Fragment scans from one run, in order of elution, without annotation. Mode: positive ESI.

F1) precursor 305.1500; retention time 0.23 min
strong (>30%): 122.9245 169.9857
medium (5-30%): 106.9504 169.9645 191.0768 237.0689
weak (<5%): 58.9751 76.0582 90.9764 200.8026 265.7603

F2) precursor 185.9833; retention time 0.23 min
strong (>30%): 124.9374
medium (5-30%): 60.0813 87.0997 124.9996 127.0327
weak (<5%): 84.0809 86.0964 109.9165 112.1120 126.0034 127.0046 129.1025 142.9481 162.9793 167.9796 167.9977

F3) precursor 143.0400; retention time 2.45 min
strong (>30%): 84.9597 120.0235
medium (5-30%): 78.9971 97.0075 102.0131 102.9701 118.9675 120.9652
weak (<5%): 59.9307

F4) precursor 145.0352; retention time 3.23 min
strong (>30%): 121.9660 122.0191
medium (5-30%): 62.9294 84.9597 97.0075 120.9647
weak (<5%): 78.9971 103.9551 104.0084 120.0234 126.9554 145.0351

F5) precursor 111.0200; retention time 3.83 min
strong (>30%): 70.9581 88.0042 97.0094
medium (5-30%): 55.9348 69.9342 70.9420 87.0040 88.9524 88.9684 89.0019 98.0071
weak (<5%): 55.0546 68.9628 72.9373 77.9990

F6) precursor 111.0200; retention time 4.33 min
strong (>30%): 70.9581 88.0042 97.0095
medium (5-30%): 55.9349 69.9342 70.9420 87.0040 88.9523 88.9684 89.0018 98.0072
weak (<5%): 55.0546 68.9628 77.9989 78.9990 106.9788

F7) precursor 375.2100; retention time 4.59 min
strong (>30%): 375.2140
medium (5-30%): 357.2029
weak (<5%): 147.8286 358.4419

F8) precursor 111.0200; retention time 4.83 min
strong (>30%): 70.9420 70.9581 87.0040 88.0042 97.0095
medium (5-30%): 55.9348 69.9343 77.9989 88.9522 88.9683 89.0019 96.0090 98.0071
weak (<5%): 72.9374 90.9475

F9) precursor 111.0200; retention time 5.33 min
strong (>30%): 70.9581 87.0040 88.0042 97.0095
medium (5-30%): 69.9342 70.9421 77.9988 88.9522 88.9683 89.0019 96.0092
weak (<5%): 55.9348 72.9372 78.9990 90.9476 98.0071

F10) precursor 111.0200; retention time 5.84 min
strong (>30%): 87.0040 88.0042
medium (5-30%): 69.9343 70.9420 70.9581 77.9989 88.9523 88.9684 89.0020 96.0093 97.0095
weak (<5%): 55.9348 72.9374 90.9476 98.0072

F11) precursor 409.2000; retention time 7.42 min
strong (>30%): 335.1661
medium (5-30%): 331.1362 333.1506 334.1605 336.1703 409.2037
weak (<5%): 224.9699

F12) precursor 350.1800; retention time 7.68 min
strong (>30%): 307.1366 309.1502 327.1614
medium (5-30%): 70.9584 151.9406 172.9914 348.3118

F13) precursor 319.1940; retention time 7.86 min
strong (>30%): 319.1934
medium (5-30%): 56.9652 270.6979
weak (<5%): 93.9940

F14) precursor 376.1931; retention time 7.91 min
strong (>30%): 335.1664
medium (5-30%): 331.1344 333.1503 334.1612 336.1701
weak (<5%): 55.9349 90.9474 237.0572 316.0369

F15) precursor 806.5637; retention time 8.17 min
strong (>30%): 184.0733
medium (5-30%): 86.0965 146.9819
weak (<5%): 172.0070 247.0888 312.8885 333.8900 448.1343 533.4413

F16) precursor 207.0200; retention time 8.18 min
strong (>30%): 115.9640
medium (5-30%): 133.9745 165.9908 184.0014
weak (<5%): 84.9596 116.9724 156.9904

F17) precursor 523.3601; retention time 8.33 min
strong (>30%): 523.3597
medium (5-30%): 71.0859 184.0719 211.0936

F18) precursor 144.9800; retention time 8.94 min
strong (>30%): 121.9660
medium (5-30%): 62.9294 103.9555
weak (<5%): 144.9821

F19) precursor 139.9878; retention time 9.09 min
strong (>30%): 116.9718
medium (5-30%): 57.9352 98.9612
weak (<5%): 72.9373 74.0966 113.9636 139.9877

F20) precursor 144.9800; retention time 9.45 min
strong (>30%): 121.9660
medium (5-30%): 62.9294 103.9555
weak (<5%): 144.9820

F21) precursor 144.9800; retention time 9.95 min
strong (>30%): 121.9660
medium (5-30%): 62.9294 103.9554
weak (<5%): 120.9644 144.9820

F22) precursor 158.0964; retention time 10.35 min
strong (>30%): 158.0963
medium (5-30%): 90.9766
weak (<5%): 50.9815

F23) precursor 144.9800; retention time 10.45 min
strong (>30%): 121.9661
medium (5-30%): 62.9295 103.9555
weak (<5%): 144.9820

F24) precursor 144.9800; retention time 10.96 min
strong (>30%): 121.9661
medium (5-30%): 62.9294 103.9555
weak (<5%): 144.9820

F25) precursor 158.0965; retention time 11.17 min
strong (>30%): 90.9767 158.0964
weak (<5%): 81.9915 134.1591

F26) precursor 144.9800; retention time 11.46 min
strong (>30%): 121.9660
medium (5-30%): 62.9294 103.9553
weak (<5%): 144.9819

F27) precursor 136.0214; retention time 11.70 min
strong (>30%): 136.0214
weak (<5%): 109.0760

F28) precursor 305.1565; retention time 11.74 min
strong (>30%): 305.1562
medium (5-30%): 62.9697 90.9765 91.0543

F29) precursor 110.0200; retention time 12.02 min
strong (>30%): 87.0040
medium (5-30%): 69.9342 77.9989 88.0042 96.0092 97.0095
weak (<5%): 68.9628 72.9373 90.9476

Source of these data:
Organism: Mus musculus
Mass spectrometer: Q Exactive
Sample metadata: method: C18 reverse phase, positive ESI, Q Exactive; extract: methanol-water (1:1); material: uterus; sex: female
Title: ABX 3D Mouse Plates 17-21
Repository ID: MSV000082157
